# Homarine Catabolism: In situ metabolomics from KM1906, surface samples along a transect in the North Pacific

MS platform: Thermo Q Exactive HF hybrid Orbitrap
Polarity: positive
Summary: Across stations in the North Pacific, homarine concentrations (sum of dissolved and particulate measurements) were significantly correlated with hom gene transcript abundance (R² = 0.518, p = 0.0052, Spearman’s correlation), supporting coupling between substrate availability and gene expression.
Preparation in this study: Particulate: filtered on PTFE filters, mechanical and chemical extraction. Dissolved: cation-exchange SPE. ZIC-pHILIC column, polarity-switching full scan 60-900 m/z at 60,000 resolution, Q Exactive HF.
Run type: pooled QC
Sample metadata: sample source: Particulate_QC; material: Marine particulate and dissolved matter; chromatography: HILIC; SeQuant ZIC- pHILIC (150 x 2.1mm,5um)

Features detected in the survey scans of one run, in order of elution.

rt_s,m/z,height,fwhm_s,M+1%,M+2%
773,335.074,1.3e5,12,-,-
773,187.144,9.8e4,15,-,-
773,157.134,5.8e4,35,-,-
773,289.162,5.2e4,14,-,-
773,105.045,3.1e4,10,-,-
774,261.156,2.1e5,14,15,-
774,303.178,2.0e5,16,15,-
774,284.988,7.4e4,43,-,-
774,221.023,6.5e4,89,-,-
774,69.045,5.4e4,60,-,-
774,320.109,5.1e4,62,-,-
774,498.951,4.6e4,24,-,-
774,172.116,3.8e4,21,-,-
774,101.028,3.7e4,17,-,-
774,113.071,3.3e4,9,-,-
774,212.165,3.0e4,19,-,-
775,232.141,1.1e5,23,-,-
775,163.033,7.2e4,84,-,-
775,417.150,3.9e4,11,-,-
775,329.964,3.5e4,11,-,-
777,183.036,4.4e4,10,-,-
777,360.181,3.0e4,14,-,-
778,111.056,4.3e4,73,-,-
779,414.981,8.6e4,36,-,-
779,542.941,3.6e4,8,-,-
779,416.979,3.6e4,45,-,-
779,89.080,3.0e4,11,-,-
780,348.071,6.2e4,24,-,-
780,124.004,6.1e4,21,-,-
780,370.991,3.7e4,14,-,-
780,99.980,3.0e4,9,-,-
781,95.050,1.2e5,16,-,-
781,276.156,4.0e4,12,-,-
781,198.185,3.2e4,29,-,-
781,142.048,3.1e4,7,-,-
782,352.981,5.1e4,53,-,-
782,130.086,3.9e4,45,-,-
783,180.073,4.2e4,24,-,-
783,126.035,3.7e4,76,-,-
783,383.400,3.3e4,17,-,-
784,304.162,5.9e4,14,-,-
784,496.918,3.2e4,44,-,-
785,81.045,9.2e4,147,-,-
786,115.557,3.8e4,21,-,-
786,500.949,3.8e4,23,-,-
786,240.142,3.1e4,8,-,-
787,118.035,2.1e5,127,-,-
787,164.136,3.7e4,17,-,-
788,123.113,3.5e4,7,-,-
788,140.067,3.4e4,6,-,-
788,60.058,1.9e5,43,-,-
788,138.055,1.1e5,5,-,-
788,198.997,8.6e4,7,-,-
788,183.033,6.1e4,34,-,-
788,392.288,5.6e4,22,-,-
788,233.981,5.5e4,75,-,-
788,123.009,5.3e4,10,-,-
788,200.994,4.1e4,21,-,-
789,114.559,1.5e5,71,-,-
789,328.978,5.8e4,31,-,-
790,120.033,4.0e4,74,-,-
790,171.138,3.1e4,31,-,-
792,184.181,3.2e4,15,-,-
793,143.030,1.1e5,124,-,-
793,121.076,3.5e4,37,-,-
793,324.060,3.4e4,24,-,-
793,134.999,3.2e4,6,-,-
794,396.970,6.3e4,73,-,-
794,501.914,4.3e4,55,-,-
794,154.948,3.8e4,41,-,-
795,124.004,5.4e4,5,-,-
795,222.057,4.6e4,39,-,-
795,120.056,3.6e4,29,-,-
795,329.964,3.1e4,5,-,-
795,191.164,2.9e4,5,-,-
796,73.532,1.6e5,76,-,-
796,112.062,1.1e5,17,-,-
796,382.130,9.6e4,69,-,-
796,88.113,6.9e4,88,-,-
796,91.030,5.0e4,13,-,-
797,182.078,1.4e5,131,-,-
797,104.908,4.9e4,62,-,-
797,135.102,4.8e4,35,-,-
797,527.146,4.6e4,11,-,-
797,103.087,3.7e4,13,-,-
797,178.123,3.5e4,14,-,-
797,125.091,3.0e4,13,-,-
797,272.970,3.0e4,38,-,-
797,159.065,3.0e4,24,-,-
797,242.020,6.3e4,48,-,-
797,227.259,4.7e4,36,-,-
797,199.054,3.2e4,11,-,-
797,239.964,3.1e4,22,-,-
797,273.127,3.0e4,29,-,-
798,111.092,1.6e5,60,-,-
798,142.048,4.3e4,29,-,-
799,499.952,3.5e4,30,-,-
800,523.207,6.4e4,24,-,-
800,124.004,6.2e4,5,-,-
800,83.018,5.8e4,54,-,-
800,325.113,3.9e4,24,-,-
800,228.232,3.9e4,44,-,-
800,142.123,3.8e4,22,-,-
800,487.166,3.5e4,21,-,-
800,101.028,3.3e4,11,-,-
802,492.324,3.3e4,12,-,-
802,102.536,3.3e4,5,-,-
802,137.056,3.0e4,9,-,-
803,101.026,2.2e5,143,-,-
803,95.050,1.5e5,38,-,-
803,173.993,1.1e5,116,-,-
803,403.135,9.8e4,11,-,-
803,370.991,3.2e4,32,-,-
803,198.185,3.0e4,8,-,-
803,388.073,3.0e4,6,-,-
804,142.054,1.8e5,166,-,-
804,132.966,6.7e4,49,-,-
804,310.045,4.1e4,11,-,-
804,112.076,3.8e4,29,-,-
804,96.056,3.7e4,25,-,-
804,119.036,3.6e4,49,-,-
804,285.093,3.1e4,14,-,-
805,241.155,5.8e4,45,-,-
805,105.045,4.4e4,43,-,-
805,95.019,3.2e4,25,-,-
805,267.977,3.1e4,25,-,-
806,223.987,5.4e4,28,-,-
806,140.067,4.4e4,34,-,-
807,216.095,6.9e4,15,-,-
807,334.090,5.3e4,56,-,-
807,454.961,3.8e4,62,-,-
807,212.938,3.0e4,16,-,-
807,243.027,6.9e4,8,-,-
808,134.999,4.3e4,27,-,-
808,191.164,3.6e4,18,-,-
808,183.036,3.5e4,14,-,-
809,176.026,5.5e4,86,-,-
809,116.071,3.0e4,39,-,-
810,138.055,2.9e4,9,-,-
811,243.017,3.2e4,21,-,-
812,160.013,1.0e5,112,-,-
812,116.989,4.2e4,111,-,-
812,123.113,3.6e4,8,-,-
812,159.065,3.0e4,5,-,-
813,86.097,3.7e4,21,-,-
814,175.144,6.5e4,18,-,-
815,165.064,8.4e4,18,-,-
815,190.957,6.9e4,75,-,-
815,171.960,6.8e4,34,-,-
815,80.980,3.4e4,56,-,-
815,154.948,3.3e4,21,-,-
816,101.985,7.6e4,111,-,-
816,91.030,5.6e4,21,-,-
816,222.057,5.1e4,26,-,-
816,115.557,3.1e4,6,-,-
817,101.028,4.1e4,24,-,-
817,239.985,7.8e4,50,-,-
817,236.074,3.8e4,27,-,-
818,241.019,1.6e5,105,-,-
818,195.975,7.4e4,74,-,-
818,238.988,6.3e4,22,-,-
818,216.095,6.1e4,44,-,-
818,117.114,5.4e4,35,-,-
818,144.052,4.4e4,62,-,-
818,179.997,4.3e4,42,-,-
818,542.941,3.4e4,40,-,-
819,231.983,1.8e5,76,26,-
819,90.092,5.8e4,20,-,-
820,216.006,4.9e4,39,-,-
820,120.033,4.2e4,24,-,-
821,439.995,3.9e4,12,-,-
821,271.275,3.1e4,13,-,-
821,106.038,3.0e4,20,-,-
822,237.987,1.5e5,83,-,-
822,157.980,8.9e4,92,-,-
822,153.091,4.1e4,31,-,-
822,228.019,3.7e4,10,-,-
823,159.030,7.3e4,60,-,-
823,124.004,6.2e4,21,-,-
823,396.395,3.9e4,39,-,-
823,253.965,3.9e4,73,-,-
825,272.143,5.0e4,15,-,-
825,282.030,3.5e4,16,-,-
825,126.035,3.3e4,17,-,-
826,138.055,4.4e4,8,-,-
826,101.028,3.7e4,13,-,-
826,180.073,3.0e4,14,-,-
827,340.083,7.0e4,53,-,-
827,684.256,1.2e5,21,-,-
827,282.970,6.6e4,5,-,-
827,352.260,3.1e4,5,-,-
828,184.057,6.3e4,36,-,-
828,243.978,4.6e4,9,-,-
829,224.979,2.4e5,9,12,23
830,348.967,1.7e5,8,33,36
830,304.977,7.9e4,8,-,-
830,262.051,5.5e4,9,-,-
830,286.967,5.0e4,6,-,-
830,61.049,4.6e4,18,-,-
831,322.946,1.2e5,7,-,-
